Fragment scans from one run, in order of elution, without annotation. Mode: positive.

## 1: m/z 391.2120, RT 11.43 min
- 121.1015[0.08]
- 135.0806[0.06]
- 169.1013[0.06]
- 187.1118[0.06]
- 218.9483[0.08]
- 253.1225[0.07]
- 281.1541[0.06]
- 331.1696[0.09]
- 331.1901[0.06]
- 391.2100[1.00]

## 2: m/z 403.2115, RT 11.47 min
- 149.0964[0.03]
- 159.1173[0.03]
- 237.1278[0.03]
- 283.1334[0.03]
- 311.1643[0.04]
- 329.1745[0.03]
- 371.1844[0.05]
- 385.2017[0.04]
- 385.2390[0.03]
- 403.2100[1.00]

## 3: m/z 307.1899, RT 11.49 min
- 233.1330[0.03]
- 247.1122[0.05]
- 247.1333[0.03]
- 247.1486[0.07]
- 265.1584[0.04]
- 275.1642[0.03]
- 279.1381[0.06]
- 279.1748[0.03]
- 289.1799[0.04]
- 307.1888[1.00]

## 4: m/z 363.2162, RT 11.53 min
- 95.0497[0.03]
- 109.1016[0.03]
- 261.1273[0.03]
- 289.1798[0.03]
- 303.1380[0.05]
- 303.1769[0.04]
- 317.1902[0.03]
- 331.1895[0.04]
- 335.2004[0.03]
- 363.2148[1.00]

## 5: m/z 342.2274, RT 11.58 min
- 95.0862[0.36]
- 186.2219[0.63]
- 240.1471[0.35]
- 268.1420[0.46]
- 282.1565[1.00]
- 296.1713[0.56]
- 303.3346[0.63]
- 314.1819[0.34]
- 324.1671[0.55]
- 324.2041[0.46]

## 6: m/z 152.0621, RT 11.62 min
- 50.9765[0.01]
- 81.0705[0.01]
- 82.0739[0.02]
- 96.0894[0.03]
- 106.0736[0.01]
- 110.1048[0.04]
- 111.0445[0.02]
- 124.0760[0.03]
- 124.0840[0.02]
- 152.0621[1.00]

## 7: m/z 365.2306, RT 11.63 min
- 263.1425[0.02]
- 291.1379[0.03]
- 291.1757[0.02]
- 305.1544[0.05]
- 305.1913[0.02]
- 319.1693[0.03]
- 337.1803[0.02]
- 347.1653[0.03]
- 347.2021[0.03]
- 365.2308[1.00]

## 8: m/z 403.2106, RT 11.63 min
- 93.0704[0.04]
- 107.0860[0.04]
- 145.1014[0.04]
- 171.1173[0.04]
- 223.1482[0.04]
- 283.1696[0.04]
- 343.1908[0.05]
- 371.1840[0.06]
- 385.2009[0.05]
- 403.2102[1.00]

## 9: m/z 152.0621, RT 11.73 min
- 82.0738[0.02]
- 95.0862[0.02]
- 96.0894[0.02]
- 110.0605[0.01]
- 110.1050[0.03]
- 124.0759[0.02]
- 124.0841[0.02]
- 124.1208[0.02]
- 134.1047[0.02]
- 152.0623[1.00]

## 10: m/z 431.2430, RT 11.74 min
- 121.1014[0.06]
- 133.1014[0.07]
- 135.0805[0.06]
- 145.1010[0.06]
- 149.0965[0.05]
- 161.0963[0.06]
- 171.1168[0.05]
- 303.3396[0.06]
- 399.1795[0.06]
- 431.2415[1.00]

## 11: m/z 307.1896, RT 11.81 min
- 233.1325[0.03]
- 247.1115[0.02]
- 247.1482[0.03]
- 261.1634[0.03]
- 265.1232[0.03]
- 279.1381[0.03]
- 279.1744[0.02]
- 279.1954[0.03]
- 289.1797[0.02]
- 307.1884[1.00]

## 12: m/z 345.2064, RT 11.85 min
- 197.1330[0.04]
- 239.1430[0.05]
- 271.1333[0.05]
- 271.1695[0.07]
- 285.1483[0.08]
- 285.1852[0.07]
- 313.1796[0.08]
- 327.1573[0.05]
- 327.1945[0.06]
- 345.2049[1.00]

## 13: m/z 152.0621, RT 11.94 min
- 79.0548[0.02]
- 96.0894[0.03]
- 110.0608[0.02]
- 110.1048[0.03]
- 111.0445[0.02]
- 124.0759[0.02]
- 124.0840[0.03]
- 129.0548[0.02]
- 134.1044[0.02]
- 152.0622[1.00]

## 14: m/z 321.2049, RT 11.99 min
- 95.0862[0.03]
- 247.1472[0.02]
- 261.1269[0.03]
- 261.1637[0.05]
- 289.1800[0.03]
- 293.1538[0.03]
- 293.2111[0.03]
- 303.1747[0.02]
- 303.1953[0.03]
- 321.2042[1.00]

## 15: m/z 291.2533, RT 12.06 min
- 81.0706[0.67]
- 95.0860[0.88]
- 107.0859[0.79]
- 109.1016[0.69]
- 121.1014[0.97]
- 135.1169[1.00]
- 231.1377[0.66]
- 263.1434[0.78]
- 273.1846[0.69]
- 276.1147[0.63]

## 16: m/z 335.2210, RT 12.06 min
- 95.0861[0.03]
- 107.0859[0.02]
- 109.1018[0.03]
- 275.1429[0.04]
- 275.1793[0.02]
- 289.2158[0.02]
- 307.1683[0.02]
- 317.1895[0.02]
- 317.2108[0.04]
- 335.2199[1.00]

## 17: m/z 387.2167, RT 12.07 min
- 95.0861[0.05]
- 107.0862[0.05]
- 133.1015[0.05]
- 211.1121[0.04]
- 313.1801[0.05]
- 327.1588[0.06]
- 327.1958[0.05]
- 327.2329[0.04]
- 355.1898[0.07]
- 387.2154[1.00]

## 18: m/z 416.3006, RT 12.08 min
- 133.1013[0.34]
- 160.8924[0.31]
- 162.9889[0.39]
- 175.1390[0.31]
- 184.1204[0.39]
- 196.1216[0.34]
- 303.3288[1.00]
- 342.0961[0.31]
- 388.1723[0.36]
- 398.2004[0.44]

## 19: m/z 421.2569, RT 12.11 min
- 141.0885[0.04]
- 146.9819[0.88]
- 188.0087[0.06]
- 203.0444[0.20]
- 221.0550[0.36]
- 321.1439[1.00]
- 421.2576[0.63]

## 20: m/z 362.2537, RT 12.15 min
- 99.8900[0.21]
- 115.1353[0.25]
- 115.8562[0.20]
- 125.9780[0.18]
- 288.1450[0.22]
- 302.2171[0.24]
- 303.3410[1.00]
- 306.1564[0.25]
- 330.2433[0.28]
- 344.3329[0.31]

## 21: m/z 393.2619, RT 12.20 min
- 109.1016[0.02]
- 119.0858[0.02]
- 199.1117[0.02]
- 209.1329[0.01]
- 319.1694[0.02]
- 333.1851[0.02]
- 361.1788[0.01]
- 365.2122[0.01]
- 375.1951[0.02]
- 393.2609[1.00]

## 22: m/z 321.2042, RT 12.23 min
- 81.0705[0.01]
- 93.0704[0.01]
- 95.0860[0.02]
- 107.0858[0.01]
- 109.1015[0.01]
- 247.1475[0.01]
- 261.1273[0.01]
- 261.1637[0.02]
- 303.2314[0.01]
- 321.2037[1.00]

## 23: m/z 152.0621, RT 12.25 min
- 81.0705[0.03]
- 82.0738[0.02]
- 95.0862[0.03]
- 96.0894[0.03]
- 110.1049[0.03]
- 124.0759[0.02]
- 124.0842[0.03]
- 124.1205[0.02]
- 134.1047[0.04]
- 152.0622[1.00]

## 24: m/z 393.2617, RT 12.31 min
- 95.0860[0.03]
- 121.1016[0.03]
- 171.1169[0.03]
- 303.3278[0.03]
- 305.2453[0.03]
- 319.1701[0.03]
- 333.1849[0.03]
- 375.1959[0.02]
- 375.2511[0.03]
- 393.2615[1.00]

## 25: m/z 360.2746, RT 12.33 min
- 105.0705[0.40]
- 143.8926[0.38]
- 220.0274[1.00]
- 220.0400[0.71]
- 239.0374[0.44]
- 269.0548[0.38]
- 285.7061[0.42]
- 286.1890[0.53]
- 303.3262[0.86]
- 303.3462[0.99]

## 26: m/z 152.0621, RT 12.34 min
- 81.0705[0.02]
- 95.0860[0.03]
- 96.0895[0.04]
- 109.1017[0.03]
- 110.1048[0.04]
- 124.0839[0.02]
- 124.1204[0.03]
- 134.0603[0.02]
- 134.1047[0.02]
- 152.0621[1.00]

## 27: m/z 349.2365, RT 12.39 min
- 81.0705[0.02]
- 95.0861[0.02]
- 121.1015[0.02]
- 133.1014[0.02]
- 289.1587[0.02]
- 303.3254[0.02]
- 303.3476[0.02]
- 317.2101[0.03]
- 331.2233[0.02]
- 349.2356[1.00]

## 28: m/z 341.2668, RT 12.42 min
- 133.1014[0.01]
- 213.1274[0.01]
- 218.9445[0.01]
- 239.1431[0.01]
- 281.1540[0.02]
- 281.1904[0.01]
- 295.1690[0.01]
- 309.1848[0.01]
- 323.1996[0.01]
- 341.2665[1.00]

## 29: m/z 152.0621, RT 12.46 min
- 95.0861[0.02]
- 96.0896[0.04]
- 109.1017[0.02]
- 110.1049[0.03]
- 111.0811[0.02]
- 124.0759[0.03]
- 124.0842[0.02]
- 124.1207[0.02]
- 134.1048[0.03]
- 152.0623[1.00]

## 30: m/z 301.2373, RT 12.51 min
- 145.1014[0.65]
- 171.1168[0.92]
- 185.1327[0.80]
- 213.1277[0.72]
- 227.1430[0.81]
- 241.1224[0.72]
- 241.1586[1.00]
- 283.1690[0.76]
- 283.2055[0.85]
- 286.0473[0.65]

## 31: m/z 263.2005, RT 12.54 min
- 81.0705[0.06]
- 93.0704[0.06]
- 95.0861[0.06]
- 107.0860[0.08]
- 121.1015[0.19]
- 133.1013[0.05]
- 135.1170[0.11]
- 147.1169[0.05]
- 245.1903[0.06]
- 263.1999[1.00]

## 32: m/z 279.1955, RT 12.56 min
- 81.0705[0.06]
- 95.0861[0.09]
- 109.1016[0.05]
- 111.0445[0.09]
- 125.0600[0.07]
- 129.0549[0.06]
- 139.0755[0.04]
- 251.2007[0.05]
- 261.1851[0.04]
- 279.1944[1.00]

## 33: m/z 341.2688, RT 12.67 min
- 95.0860[0.06]
- 157.1014[0.07]
- 171.1167[0.06]
- 183.1168[0.06]
- 267.1746[0.07]
- 281.1536[0.08]
- 281.1905[0.09]
- 309.1843[0.06]
- 323.2014[0.09]
- 341.2665[1.00]

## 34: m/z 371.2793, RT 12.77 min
- 81.0706[0.24]
- 95.0862[0.24]
- 107.0861[0.25]
- 121.1015[0.24]
- 159.1171[0.32]
- 297.1852[0.25]
- 303.3346[0.36]
- 311.2010[0.37]
- 339.1957[0.36]
- 371.2778[1.00]

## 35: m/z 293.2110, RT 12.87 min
- 67.0550[0.05]
- 81.0705[0.10]
- 95.0861[0.14]
- 109.1016[0.09]
- 111.0444[0.08]
- 125.0599[0.07]
- 129.0548[0.06]
- 265.2157[0.05]
- 275.2002[0.05]
- 293.2104[1.00]

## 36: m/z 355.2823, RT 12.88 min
- 73.0475[0.02]
- 91.0580[0.21]
- 114.0737[0.06]
- 268.9782[0.04]
- 285.0098[0.17]
- 295.1702[0.01]
- 295.2055[0.01]
- 303.0204[0.07]
- 303.3462[0.01]
- 355.2822[1.00]

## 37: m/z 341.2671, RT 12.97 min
- 93.0704[0.01]
- 95.0862[0.02]
- 145.1013[0.02]
- 159.1170[0.01]
- 171.1169[0.01]
- 219.0673[0.01]
- 267.1746[0.01]
- 303.3319[0.02]
- 323.2374[0.01]
- 341.2666[1.00]

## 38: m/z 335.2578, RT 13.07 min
- 67.0550[0.06]
- 81.0705[0.11]
- 95.0861[0.15]
- 109.1017[0.12]
- 121.1015[0.07]
- 123.1171[0.06]
- 275.2370[0.08]
- 303.2319[0.46]
- 317.2479[0.06]
- 335.2571[1.00]

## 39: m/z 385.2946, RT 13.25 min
- 81.0704[0.04]
- 95.0859[0.04]
- 107.0858[0.05]
- 121.1013[0.05]
- 133.1013[0.04]
- 211.1486[0.04]
- 219.7575[0.07]
- 303.3279[0.05]
- 329.1542[0.04]
- 385.2926[1.00]

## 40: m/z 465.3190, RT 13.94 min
- 63.9660[0.03]
- 120.1135[0.03]
- 199.8794[0.03]
- 220.2532[0.03]
- 220.2636[0.08]
- 303.3362[0.11]
- 318.3287[0.03]
- 323.7646[0.03]
- 425.1667[0.03]
- 465.3179[1.00]

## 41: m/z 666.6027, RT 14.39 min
- 153.0037[0.04]
- 155.0191[0.19]
- 171.0140[1.00]
- 178.0353[0.08]
- 194.0301[0.18]
- 391.3061[0.24]
- 407.3017[0.04]
- 414.3223[0.06]
- 643.5873[0.23]

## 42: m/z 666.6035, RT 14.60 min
- 153.0035[0.05]
- 155.0191[0.17]
- 171.0140[1.00]
- 178.0352[0.08]
- 194.0300[0.20]
- 212.0410[0.03]
- 391.3058[0.19]
- 407.3006[0.03]
- 414.3220[0.04]
- 643.5879[0.20]

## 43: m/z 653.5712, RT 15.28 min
- 92.0421[0.03]
- 169.0352[0.11]
- 171.0144[0.20]
- 185.0298[0.46]
- 194.0303[0.04]
- 303.3401[0.07]
- 348.9604[0.03]
- 578.2372[0.03]
- 593.5747[0.03]
- 653.5724[1.00]

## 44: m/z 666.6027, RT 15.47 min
- 153.0033[0.05]
- 155.0192[0.21]
- 171.0141[1.00]
- 178.0352[0.06]
- 194.0301[0.15]
- 219.8714[0.04]
- 303.3314[0.04]
- 391.3065[0.20]
- 414.3213[0.03]
- 643.5872[0.20]

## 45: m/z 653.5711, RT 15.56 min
- 155.0191[0.07]
- 167.0193[0.06]
- 169.0350[0.20]
- 171.0141[0.25]
- 185.0297[0.68]
- 194.0299[0.06]
- 197.9522[0.05]
- 303.3421[0.26]
- 593.0693[0.04]
- 653.5717[1.00]

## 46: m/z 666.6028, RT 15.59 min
- 153.0039[0.04]
- 155.0191[0.18]
- 171.0141[1.00]
- 178.0350[0.07]
- 194.0302[0.18]
- 391.3059[0.23]
- 407.3011[0.03]
- 643.5881[0.25]

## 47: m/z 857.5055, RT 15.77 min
- 303.3429[0.03]
- 313.2739[0.04]
- 319.2248[0.34]
- 353.2657[0.04]
- 375.2514[0.07]
- 393.2616[0.13]
- 619.2734[0.04]
- 631.4911[1.00]
- 857.5052[0.07]

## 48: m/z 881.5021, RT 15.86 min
- 270.9859[0.19]
- 288.9963[0.05]
- 301.2126[0.03]
- 329.0276[0.25]
- 343.2219[0.08]
- 583.2523[0.67]
- 584.2557[0.04]
- 585.2544[0.05]
- 625.2621[0.15]
- 881.5010[1.00]

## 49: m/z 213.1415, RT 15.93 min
- 129.0480[0.09]
- 131.0271[0.02]
- 145.0428[0.15]
- 157.1015[0.01]
- 162.9928[0.01]
- 179.0998[0.03]
- 185.0961[0.01]
- 195.1313[0.13]
- 197.1106[0.07]
- 213.1419[1.00]

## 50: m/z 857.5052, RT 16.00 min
- 303.3431[0.14]
- 313.2739[0.05]
- 319.2247[0.35]
- 353.2666[0.05]
- 375.2506[0.05]
- 393.2609[0.14]
- 619.2736[0.05]
- 631.4905[1.00]
- 857.5048[0.09]

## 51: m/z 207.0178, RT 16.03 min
- 123.0808[0.49]
- 133.0651[0.56]
- 147.0806[1.00]
- 147.1170[0.52]
- 161.0962[0.99]
- 175.0753[0.70]
- 179.0708[0.53]
- 179.1069[0.79]
- 189.0549[0.76]
- 189.0911[0.67]

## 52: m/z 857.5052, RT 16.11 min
- 127.8468[0.07]
- 160.8751[0.07]
- 222.8744[0.07]
- 303.3325[0.10]
- 319.2246[0.45]
- 393.2611[0.16]
- 631.4902[1.00]
- 697.2227[0.06]
- 839.4096[0.07]
- 857.5003[0.12]

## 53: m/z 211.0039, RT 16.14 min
- 54.9458[0.36]
- 84.9010[0.34]
- 146.9615[1.00]
- 155.0858[0.58]
- 169.1013[0.96]
- 169.9770[0.61]
- 183.0809[0.76]
- 183.1169[0.88]
- 196.0877[0.35]
- 196.1245[0.59]

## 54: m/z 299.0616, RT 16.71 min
- 64.9144[0.02]
- 138.9279[0.02]
- 169.0410[0.02]
- 211.0748[0.02]
- 239.1069[0.04]
- 281.0519[0.05]
- 283.0303[0.09]
- 299.0620[1.00]

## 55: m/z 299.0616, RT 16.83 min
- 165.8024[0.03]
- 221.9563[0.05]
- 281.0508[0.03]
- 283.0297[0.10]
- 299.0620[1.00]

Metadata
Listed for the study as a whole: Synechococcus, environmental samples
MS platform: Orbitrap QExactive HF
Study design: Interlaboratory comparison of LC-MS/MS analysis of marine dissolved organic matter and algal extracts. Samples include algal extract, a marine DOM mixture, and their mixtures at different ratios, with blanks and QC.
Preparation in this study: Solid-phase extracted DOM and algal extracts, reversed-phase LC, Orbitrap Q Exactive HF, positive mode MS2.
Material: marine DOM
Dataset: DOM Interlab-LCMS 2021 - lab15
Accession: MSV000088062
